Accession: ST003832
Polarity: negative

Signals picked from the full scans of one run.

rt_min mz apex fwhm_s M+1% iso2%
6.20 347.044 5.8e4 19 - -
6.20 185.112 5.2e4 36 - -
6.22 397.010 6.3e4 42 - -
6.22 189.022 4.6e4 50 - -
6.22 88.012 4.6e4 15 - -
6.22 145.003 4.2e4 20 - -
6.25 163.018 1.3e5 9 - -
6.25 163.080 8.3e4 25 - -
6.25 191.090 7.4e4 21 - -
6.25 293.070 5.7e4 14 - -
6.25 162.013 4.4e4 12 - -
6.27 100.986 4.1e4 10 - -
6.27 172.958 4.0e4 9 - -
6.30 423.040 8.5e4 18 - -
6.30 599.022 7.1e4 6 - -
6.30 122.025 4.7e4 23 - -
6.30 315.034 4.3e4 80 - -
6.30 139.052 4.1e4 17 - -
6.32 218.104 5.1e4 6 - -
6.32 96.009 5.1e4 21 - -
6.34 316.037 4.2e4 33 - -
6.35 435.041 1.2e5 42 - -
6.35 479.069 9.4e4 35 22 -
6.35 382.053 9.2e4 42 - -
6.35 101.061 7.9e4 119 - -
6.35 359.024 7.3e4 46 - -
6.35 130.993 4.7e4 19 - -
6.35 208.047 4.1e4 13 - -
6.35 159.030 4.1e4 6 - -
6.37 128.981 5.6e4 29 - -
6.37 149.035 5.1e4 9 - -
6.37 459.027 5.0e4 45 - -
6.37 242.177 4.9e4 3 - -
6.37 143.035 4.2e4 29 - -
6.37 125.025 4.2e4 11 - -
6.42 465.051 1.6e5 32 - -
6.42 129.025 8.0e4 8 - -
6.42 439.055 7.5e4 15 - -
6.42 145.009 5.5e4 24 - -
6.42 451.056 4.5e4 29 - -
6.45 393.049 4.1e5 29 - -
6.45 362.055 3.8e5 53 16 -
6.45 408.061 2.8e5 63 17 -
6.45 261.043 2.1e5 6 - -
6.45 317.033 1.4e5 63 15 -
6.45 443.069 1.0e5 14 - -
6.45 191.012 9.1e4 27 - -
6.45 348.063 8.5e4 5 - -
6.45 333.028 7.2e4 12 - -
6.45 260.047 6.8e4 5 - -
6.45 433.081 4.7e4 35 - -
6.45 150.049 4.6e4 21 - -
6.45 371.976 4.3e4 17 - -
6.47 351.039 2.9e5 18 14 -
6.47 380.065 2.8e5 42 - -
6.47 163.018 1.1e5 21 - -
6.47 369.015 8.7e4 6 - -
6.47 129.015 8.6e4 14 - -
6.47 453.051 6.6e4 34 - -
6.49 361.059 9.9e4 51 - -
6.49 368.057 4.9e4 18 - -
6.50 129.016 6.1e4 11 - -
6.50 243.013 5.9e4 14 - -
6.50 169.099 5.7e4 54 - -
6.52 303.035 8.0e4 41 - -
6.52 171.067 4.4e4 18 - -
6.52 109.041 4.0e4 26 - -
6.55 218.104 5.0e4 21 - -
6.55 390.983 5.0e4 53 - -
6.55 190.951 4.1e4 15 - -
6.57 291.054 7.9e4 38 - -
6.57 381.069 4.0e4 10 - -
6.59 426.071 9.9e4 6 - -
6.60 130.051 6.0e4 20 - -
6.62 333.063 6.6e4 19 - -
6.62 305.033 4.1e4 11 - -
6.62 335.063 4.0e4 12 - -
6.65 71.014 4.4e5 6 - -
6.65 163.033 9.8e4 17 - -
6.65 407.046 7.4e4 37 - -
6.65 350.043 7.3e4 17 - -
6.65 310.051 7.0e4 32 - -
6.65 621.077 6.6e4 35 - -
6.65 194.989 4.2e4 38 - -
6.65 96.009 3.8e4 32 - -
6.67 334.060 1.9e5 29 - -
6.67 180.990 6.5e4 32 - -
6.67 200.105 5.4e4 23 - -
6.70 266.999 6.6e4 55 - -
6.70 377.035 4.5e4 5 - -
6.70 221.067 4.2e4 14 - -
6.70 152.981 4.2e4 47 - -
6.72 379.059 6.2e4 50 - -
6.73 591.065 6.5e4 21 - -
6.75 159.015 8.4e4 42 - -
6.75 163.031 6.9e4 8 - -
6.75 129.015 5.5e4 27 - -
6.75 394.054 5.5e4 6 - -
6.75 353.054 5.0e4 26 - -
6.77 307.049 4.2e5 31 13 -
6.78 171.042 6.6e4 21 - -
6.78 509.079 6.3e4 33 - -
6.78 352.070 4.8e4 18 - -
6.78 87.020 3.9e4 18 - -
6.80 71.014 4.6e5 14 - -
6.80 163.032 9.0e4 24 - -
6.80 163.080 6.0e4 12 - -
6.80 172.958 4.7e4 15 - -
6.80 100.986 4.3e4 20 - -
6.82 306.065 3.2e5 14 - -
6.82 306.052 9.7e4 29 - -
6.83 134.046 1.7e5 18 - -
6.83 206.068 5.5e4 59 - -
6.85 809.129 7.7e4 33 35 -
6.85 199.023 5.4e4 27 - -
6.88 808.132 4.3e4 24 - -
6.90 155.002 1.7e5 101 - -
6.90 135.045 4.0e4 8 - -
6.92 392.074 7.7e4 20 - -
6.93 255.019 5.4e4 24 - -
6.95 71.014 3.3e5 17 - -
6.95 117.075 6.9e4 15 - -
6.95 290.070 5.7e4 15 - -
6.98 163.018 1.0e5 11 - -
6.98 171.103 7.8e4 113 - -
6.98 325.042 7.3e4 27 - -
6.98 162.970 6.5e4 26 - -
6.98 623.093 5.6e4 38 - -
6.98 121.082 5.3e4 15 - -
6.98 147.947 5.3e4 38 - -
6.98 163.082 5.2e4 6 - -
6.98 112.999 4.3e4 42 - -
7.00 390.074 1.4e5 24 - -
7.00 178.073 4.5e4 18 - -
7.03 203.024 8.5e4 20 - -
7.03 83.025 3.8e4 41 - -
7.05 234.976 6.2e4 24 - -
7.05 217.083 5.9e4 8 - -
7.05 255.000 5.7e4 15 - -
7.05 163.079 4.9e4 12 - -
7.07 343.053 3.5e5 27 - -
7.07 259.058 1.9e5 31 - -
7.07 354.069 1.2e5 16 - -
7.08 141.017 2.1e5 26 - -
7.08 551.106 6.5e4 13 - -
7.08 499.095 5.0e4 15 17 -
7.08 146.025 4.5e4 21 - -
7.08 687.110 3.9e4 6 - -
7.10 307.068 2.0e5 13 - -
7.10 174.993 6.3e4 20 - -
7.10 292.032 4.3e4 15 - -
7.12 302.053 1.1e5 7 - -
7.12 669.097 5.1e4 16 23 -
7.13 269.078 3.2e5 8 13 -
7.13 320.063 2.2e5 7 - -
7.13 519.080 1.1e5 12 - -
7.13 217.004 5.0e4 15 - -
7.15 293.052 3.6e5 9 11 -
7.15 134.049 3.4e5 7 - -
7.15 331.043 3.3e5 9 15 26
7.15 436.092 2.4e5 7 15 -
7.15 436.079 2.1e5 13 - -
7.15 348.076 2.0e5 9 - -
7.15 338.074 2.0e5 4 - -
7.15 231.052 1.9e5 15 12 -
7.15 493.102 1.7e5 12 - -
7.15 351.058 1.5e5 9 - -
7.15 855.137 1.3e5 12 46 -
7.15 260.042 1.2e5 9 - -
7.15 129.039 1.1e5 10 - -
7.15 366.041 1.1e5 9 30 -
7.15 305.070 1.1e5 12 - -
7.15 261.043 1.1e5 4 - -
7.15 287.053 9.7e4 11 - -
7.15 271.058 9.7e4 10 - -
7.15 335.080 8.2e4 12 - -
7.15 347.079 8.1e4 7 - -
7.15 156.002 7.7e4 15 - -
7.15 187.073 7.3e4 10 - -
7.15 435.095 7.1e4 9 - -
7.15 854.142 7.1e4 7 - -
7.15 933.166 6.2e4 7 - -
7.15 250.057 6.1e4 10 - -
7.15 251.078 6.0e4 10 - -
7.15 777.103 5.6e4 10 - -
7.15 151.052 5.5e4 7 - -
7.15 459.058 4.9e4 25 - -
7.15 173.002 4.8e4 30 - -
7.15 163.062 4.6e4 6 - -
7.15 300.073 4.6e4 7 - -
7.15 425.076 4.5e4 13 - -
7.15 536.108 4.3e4 9 - -
7.15 237.062 4.3e4 13 - -
7.15 289.057 4.1e4 9 - -
7.15 463.090 4.0e4 6 - -
7.15 341.064 4.0e4 9 - -
7.15 298.058 3.9e4 9 - -
7.15 453.119 3.8e4 9 - -
7.17 407.065 3.5e5 9 - -
7.17 469.102 3.1e5 7 - -
